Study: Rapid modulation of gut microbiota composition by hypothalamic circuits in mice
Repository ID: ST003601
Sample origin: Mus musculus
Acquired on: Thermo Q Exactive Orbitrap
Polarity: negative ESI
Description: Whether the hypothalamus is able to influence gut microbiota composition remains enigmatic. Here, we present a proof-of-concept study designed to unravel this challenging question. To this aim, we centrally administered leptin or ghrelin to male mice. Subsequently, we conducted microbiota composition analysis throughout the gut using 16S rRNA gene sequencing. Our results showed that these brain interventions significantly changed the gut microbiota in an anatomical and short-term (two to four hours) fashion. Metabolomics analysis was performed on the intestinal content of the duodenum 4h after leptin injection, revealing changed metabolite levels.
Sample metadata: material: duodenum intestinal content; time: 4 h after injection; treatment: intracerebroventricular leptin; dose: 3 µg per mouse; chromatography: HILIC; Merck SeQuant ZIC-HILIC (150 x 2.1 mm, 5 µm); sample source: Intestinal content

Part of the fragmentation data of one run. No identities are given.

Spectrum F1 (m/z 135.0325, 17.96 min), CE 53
HIGH | 92.0262	135.0326	65.0146
MID | 89.0253	91.9920	66.0101	91.1195	82.8741

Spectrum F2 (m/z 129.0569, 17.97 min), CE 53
HIGH | 84.9437
MID | 126.3541	90.3099	51.3778

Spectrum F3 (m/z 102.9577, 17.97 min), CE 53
HIGH | 86.0909	98.6324	83.5887	82.6884	88.6405	57.9568

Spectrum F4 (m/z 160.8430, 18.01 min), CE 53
HIGH | 160.8433
MID | 148.0700
LOW | 88.4954

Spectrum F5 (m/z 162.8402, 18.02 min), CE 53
HIGH | 162.8404
MID | 61.9884	113.5286	96.6178
LOW | 67.6230	60.3479

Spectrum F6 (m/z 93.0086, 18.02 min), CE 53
HIGH | 93.0103	86.7301	82.7059	64.9181	61.4498	74.9762	51.4305

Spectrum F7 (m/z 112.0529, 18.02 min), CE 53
HIGH | 112.0529
LOW | 54.2475	70.2949	78.3054	52.0000

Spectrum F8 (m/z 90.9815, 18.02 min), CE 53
HIGH | 86.7255	79.5557	65.4909	60.5204	66.1148	54.5079	58.0683

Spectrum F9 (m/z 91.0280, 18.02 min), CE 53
HIGH | 86.5257	56.5639	78.1256

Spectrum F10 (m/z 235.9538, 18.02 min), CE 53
HIGH | 61.9883
LOW | 127.0155	206.2245	91.9889	144.0621	84.0005

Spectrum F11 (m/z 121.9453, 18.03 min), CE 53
HIGH | 61.9884	94.0308
MID | 91.9920	80.0048

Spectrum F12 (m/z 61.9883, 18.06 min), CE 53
HIGH | 61.9883

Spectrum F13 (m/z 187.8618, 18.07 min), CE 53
HIGH | 61.9883	141.8694	159.8801
LOW | 187.8619

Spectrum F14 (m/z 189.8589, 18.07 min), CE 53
HIGH | 61.9883	143.8664	161.8772
MID | 189.8592

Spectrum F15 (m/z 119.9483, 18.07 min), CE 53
HIGH | 61.9883
MID | 103.2354	56.7393	62.2983
LOW | 55.9837

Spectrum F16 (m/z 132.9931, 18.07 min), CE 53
HIGH | 68.9957	115.0055	71.0143
MID | 91.9918	94.9101	95.9036

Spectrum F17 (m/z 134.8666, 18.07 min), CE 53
HIGH | 92.0263	134.8671	65.0145
MID | 66.0098	89.0252	91.9928

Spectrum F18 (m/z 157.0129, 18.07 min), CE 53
HIGH | 89.0253	91.9920	59.9674	80.0885	52.0623

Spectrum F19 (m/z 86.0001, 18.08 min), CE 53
HIGH | 86.0002	84.0795	70.0164	66.3521

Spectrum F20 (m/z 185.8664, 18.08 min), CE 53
HIGH | 61.9884	91.9926	157.8840	139.8745	57.9756

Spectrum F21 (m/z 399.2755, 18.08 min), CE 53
HIGH | 91.9897	235.2194	91.9950	214.1140	66.9535
MID | 62.0273

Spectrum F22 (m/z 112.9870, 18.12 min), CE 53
HIGH | 68.9958
LOW | 112.9878

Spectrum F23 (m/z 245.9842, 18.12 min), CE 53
HIGH | 61.9884

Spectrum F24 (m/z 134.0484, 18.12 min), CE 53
HIGH | 134.0488	107.0377
MID | 92.0263	91.9906	65.0145	59.0430

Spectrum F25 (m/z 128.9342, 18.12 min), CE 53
HIGH | 84.9437
MID | 91.9936	91.9887	65.9518

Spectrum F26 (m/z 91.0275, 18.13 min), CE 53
HIGH | 60.8153	72.4955	65.3955	78.5036	52.2226

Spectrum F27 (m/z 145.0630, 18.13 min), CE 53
HIGH | 91.9925	110.5405	58.7112
MID | 52.1100

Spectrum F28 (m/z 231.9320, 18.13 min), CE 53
HIGH | 61.9884	99.9269	91.9894	66.0645	78.0210
MID | 55.9197

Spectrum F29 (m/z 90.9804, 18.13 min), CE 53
HIGH | 69.4307	82.4528	74.8514	66.8077	61.9389	52.8337	52.0616

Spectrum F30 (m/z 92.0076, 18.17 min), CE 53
HIGH | 54.0255	69.3554	52.4341	53.9044

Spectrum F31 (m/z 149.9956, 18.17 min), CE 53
HIGH | 137.8821	106.8167	91.9921	87.9989	116.5742	92.5919	70.6337

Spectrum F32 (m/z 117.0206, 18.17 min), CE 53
HIGH | 73.0296
MID | 117.0208	99.9264	106.1544	85.5869	55.6774	67.1235	56.8143	56.1917

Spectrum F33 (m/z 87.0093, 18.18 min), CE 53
HIGH | 59.8149	85.4836

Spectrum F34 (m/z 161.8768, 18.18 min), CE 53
HIGH | 143.8667	161.8765
MID | 80.8783	52.9728

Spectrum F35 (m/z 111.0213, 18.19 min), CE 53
HIGH | 78.9594	111.0211	56.6797	70.9927	86.6843	58.6595	77.5018	54.5984	78.8392

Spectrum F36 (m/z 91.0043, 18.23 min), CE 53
HIGH | 73.0749	71.0936

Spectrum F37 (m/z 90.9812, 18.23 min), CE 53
HIGH | 86.9365	60.5486

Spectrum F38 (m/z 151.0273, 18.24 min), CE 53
HIGH | 151.0275	108.0216	91.9908	73.0587	64.9859	83.0791

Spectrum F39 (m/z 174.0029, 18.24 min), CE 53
HIGH | 61.9883
MID | 65.9304	91.9924	102.8597

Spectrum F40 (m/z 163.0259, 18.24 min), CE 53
HIGH | 61.9884	91.9901	134.1294

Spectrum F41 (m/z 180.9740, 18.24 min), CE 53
HIGH | 91.9897	69.6265	92.9211	149.3002	156.7326	134.2769

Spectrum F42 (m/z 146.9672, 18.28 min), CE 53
HIGH | 61.9883

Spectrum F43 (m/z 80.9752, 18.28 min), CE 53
HIGH | 75.5412	52.1469	61.3167	66.0363	54.2921	56.0118	62.1689	55.5876

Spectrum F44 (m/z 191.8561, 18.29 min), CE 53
HIGH | 61.9883	145.8639
MID | 163.8743	131.8310	91.9931	51.9421	58.9655

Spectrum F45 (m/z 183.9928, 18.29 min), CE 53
HIGH | 68.9958	69.9992
MID | 57.9757	91.9919	113.9900	112.9872

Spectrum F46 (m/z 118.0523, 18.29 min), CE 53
HIGH | 74.0250	118.0529	91.9922	65.0174

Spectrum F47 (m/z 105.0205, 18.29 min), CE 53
HIGH | 59.0138
MID | 91.9903	78.0593	102.9540

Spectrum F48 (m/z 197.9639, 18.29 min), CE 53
HIGH | 61.9885
MID | 91.9912	68.9958	52.9234

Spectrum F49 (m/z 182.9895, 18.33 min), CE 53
HIGH | 68.9958
MID | 112.9871

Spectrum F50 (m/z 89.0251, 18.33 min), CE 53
HIGH | 89.0251
LOW | 87.0094	81.1890	71.0141	86.5207	84.7558

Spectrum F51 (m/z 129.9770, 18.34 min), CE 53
HIGH | 61.9883
LOW | 88.0413	81.0409	91.9916	124.1146

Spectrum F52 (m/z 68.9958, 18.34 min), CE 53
HIGH | 69.0094

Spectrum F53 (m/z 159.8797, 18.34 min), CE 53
HIGH | 61.9884	141.8691	159.8806
MID | 53.4826

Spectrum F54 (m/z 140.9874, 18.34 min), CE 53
HIGH | 98.2692	71.1771	99.9297	99.4279	59.5832	66.7761	65.0184	104.9291

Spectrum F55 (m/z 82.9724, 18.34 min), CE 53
HIGH | 73.9702	63.9757	56.7493	52.1334	53.8837	50.1722

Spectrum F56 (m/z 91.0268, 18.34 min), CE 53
HIGH | 81.0224	70.0776	62.9338	55.9078	64.0145	62.0156	59.9722

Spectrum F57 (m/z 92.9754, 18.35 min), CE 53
HIGH | 86.7244	58.0277	64.3675	51.1032

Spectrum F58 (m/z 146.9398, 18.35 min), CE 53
HIGH | 61.9884

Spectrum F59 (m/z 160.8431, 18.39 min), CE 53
HIGH | 160.8434
MID | 91.9906	109.7339
LOW | 50.4192	55.5377	71.3606

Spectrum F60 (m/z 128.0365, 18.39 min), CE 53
HIGH | 128.0369
MID | 91.9904	90.9648	86.8662	55.0506

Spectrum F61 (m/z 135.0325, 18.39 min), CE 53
HIGH | 92.0263	135.0324	65.0145	89.0252
MID | 91.9924	66.0099	85.0916	51.0634

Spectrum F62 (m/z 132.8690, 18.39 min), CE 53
HIGH | 132.8691	68.9959	71.0141
MID | 115.0051	91.9897	72.9932	52.0795	83.8857

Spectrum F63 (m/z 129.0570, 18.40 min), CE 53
HIGH | 84.9435
MID | 63.9241	73.9136	57.0800	53.0328

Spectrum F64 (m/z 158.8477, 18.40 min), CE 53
HIGH | 158.8490	70.8667	91.9926	104.5553	77.1882	84.1913

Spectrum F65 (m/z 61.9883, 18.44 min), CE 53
HIGH | 61.9883

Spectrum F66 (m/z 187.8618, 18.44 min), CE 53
HIGH | 61.9883	141.8695	159.8801
MID | 187.8624

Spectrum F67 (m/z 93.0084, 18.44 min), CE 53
HIGH | 81.9010	93.0098	60.9809

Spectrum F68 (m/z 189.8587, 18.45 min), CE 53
HIGH | 61.9883	143.8665	161.8771
MID | 189.8593
LOW | 91.9905

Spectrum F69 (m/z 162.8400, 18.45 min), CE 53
HIGH | 162.8406
MID | 61.9885	79.0164	81.7472
LOW | 107.6301	63.1961

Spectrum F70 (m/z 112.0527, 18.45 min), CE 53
HIGH | 112.0531
LOW | 91.9929	86.7240	92.5377	71.0152

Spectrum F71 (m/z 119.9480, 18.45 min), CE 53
HIGH | 61.9884
MID | 91.9925	101.8616	87.8643

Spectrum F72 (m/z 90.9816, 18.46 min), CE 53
HIGH | 54.6516	84.4353	65.5393	86.8374

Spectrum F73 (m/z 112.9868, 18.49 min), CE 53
HIGH | 68.9958
LOW | 112.9871

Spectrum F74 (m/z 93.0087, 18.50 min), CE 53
HIGH | 65.9985	58.4111

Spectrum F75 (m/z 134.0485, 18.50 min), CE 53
HIGH | 134.0489	107.0376	91.9907
MID | 92.0263

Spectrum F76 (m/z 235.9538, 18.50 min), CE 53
HIGH | 61.9883
MID | 91.9930	95.8242	97.8774	92.5590	71.6100	68.5655	76.5432	65.2153	90.5146

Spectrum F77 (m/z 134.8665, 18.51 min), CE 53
HIGH | 92.0263	134.8670	65.0146
MID | 89.0252	66.0097

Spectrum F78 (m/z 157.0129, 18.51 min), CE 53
HIGH | 89.0253	129.5247	82.2235	117.5393	93.8577	50.0504	82.4959	103.3184	75.5217	59.3258

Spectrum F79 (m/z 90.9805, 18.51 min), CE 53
HIGH | 84.3994	61.9799	72.6814	74.2159	64.2826	59.4191	50.5066

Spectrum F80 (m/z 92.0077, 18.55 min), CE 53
HIGH | 78.1822	57.3701	75.8035	57.0198	54.0900	52.6741

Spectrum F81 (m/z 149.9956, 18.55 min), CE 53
HIGH | 91.9901	145.9557	80.0831	77.0680

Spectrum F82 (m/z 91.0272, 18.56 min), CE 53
HIGH | 77.4826	52.0602	75.4757	68.3652	74.8789	69.5470

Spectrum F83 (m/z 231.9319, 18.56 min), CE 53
HIGH | 61.9886	99.9275	76.0895	125.9075

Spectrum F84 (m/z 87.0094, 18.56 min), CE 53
HIGH | 87.0096	77.4699	64.6150	57.4062	50.1907

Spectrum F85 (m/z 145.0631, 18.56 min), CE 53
HIGH | 91.9927	74.0249	52.0460	74.9250	98.9734	54.0247

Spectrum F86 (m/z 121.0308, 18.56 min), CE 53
HIGH | 121.0311
MID | 75.0089

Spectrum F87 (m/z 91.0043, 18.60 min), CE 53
HIGH | 68.7218	76.0249	51.3537

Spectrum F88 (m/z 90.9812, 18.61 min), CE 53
HIGH | 89.0657	82.8731	65.9859	86.0226	52.0453	65.8838	85.0054	52.0026	63.0231

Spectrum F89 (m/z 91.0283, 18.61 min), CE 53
HIGH | 67.1729	71.4661	71.2241	55.8353	55.9768

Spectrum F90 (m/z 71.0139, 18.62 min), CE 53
HIGH | 71.0140
MID | 66.6648

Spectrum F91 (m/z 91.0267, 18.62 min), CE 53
HIGH | 66.5200	84.1927	57.4184	71.0272	51.1051	51.8693

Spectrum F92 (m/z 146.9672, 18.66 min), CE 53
HIGH | 61.9883

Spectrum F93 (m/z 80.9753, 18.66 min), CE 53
HIGH | 63.0815	64.4972

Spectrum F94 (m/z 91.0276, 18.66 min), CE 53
HIGH | 72.0374	55.9964	52.5184	55.7653	53.9946

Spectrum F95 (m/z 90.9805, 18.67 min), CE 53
HIGH | 65.3772	61.3131	58.9129	70.8493

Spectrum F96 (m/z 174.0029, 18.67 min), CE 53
HIGH | 61.9883
MID | 84.3980	103.7071	54.6134	56.5974

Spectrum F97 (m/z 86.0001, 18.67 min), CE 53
HIGH | 86.0007	59.7024	56.0523	50.9737

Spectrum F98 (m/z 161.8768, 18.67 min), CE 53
HIGH | 143.8669	161.8770	91.9913	110.6309	102.5830	82.4299	83.5428

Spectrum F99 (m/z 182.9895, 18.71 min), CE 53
HIGH | 68.9959
MID | 112.9871

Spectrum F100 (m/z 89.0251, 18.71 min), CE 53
HIGH | 89.0252
LOW | 71.0142	67.6118	53.6427	54.4190

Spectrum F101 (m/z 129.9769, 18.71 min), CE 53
HIGH | 61.9884
LOW | 88.0412	95.9570	65.0885

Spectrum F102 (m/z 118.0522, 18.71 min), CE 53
HIGH | 74.0254	72.0096	91.9927	100.9269

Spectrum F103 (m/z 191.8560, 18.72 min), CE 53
HIGH | 61.9884	145.8636	163.8740
MID | 91.9886	91.9938	69.9926

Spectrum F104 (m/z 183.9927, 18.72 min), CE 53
HIGH | 68.9959	69.9994
MID | 57.9756	113.9904	112.9872	60.0829

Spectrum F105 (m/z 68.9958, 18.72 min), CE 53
HIGH | 67.1896	51.1288	56.8450

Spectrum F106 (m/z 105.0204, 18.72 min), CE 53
HIGH | 59.0138
MID | 91.2167	50.7234	52.5278	51.7331	73.1835	58.2028

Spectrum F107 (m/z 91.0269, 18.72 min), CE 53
HIGH | 80.5630	60.5141	64.2896	76.9134	62.6676

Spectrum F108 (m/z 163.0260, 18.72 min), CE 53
HIGH | 61.9884	91.9892	104.8885

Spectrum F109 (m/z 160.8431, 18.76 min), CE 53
HIGH | 160.8433
LOW | 91.9926	116.0415	97.9891	141.1850	65.9865

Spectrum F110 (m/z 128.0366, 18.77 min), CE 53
HIGH | 128.0368
MID | 91.9916
LOW | 90.0007	74.9275

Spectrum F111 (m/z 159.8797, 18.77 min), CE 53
HIGH | 61.9883	141.8689
MID | 159.8799	101.9390

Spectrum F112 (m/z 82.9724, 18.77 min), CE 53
HIGH | 71.2709	50.9312	51.3127	53.8365

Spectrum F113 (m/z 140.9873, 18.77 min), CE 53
HIGH | 91.9930	127.4730	132.4264	54.0649	68.4203	80.3085	58.4639	80.2397

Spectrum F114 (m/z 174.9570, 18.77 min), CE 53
HIGH | 118.9679	91.9915	131.0449	166.1621	119.8658	77.8766

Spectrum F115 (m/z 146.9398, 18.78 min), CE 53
HIGH | 61.9883

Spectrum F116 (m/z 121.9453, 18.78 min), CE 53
HIGH | 61.9884
MID | 94.0309	91.9925

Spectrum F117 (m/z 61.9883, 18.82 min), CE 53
HIGH | 61.9883

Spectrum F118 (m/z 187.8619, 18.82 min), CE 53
HIGH | 61.9884	141.8694	159.8800
LOW | 187.8626
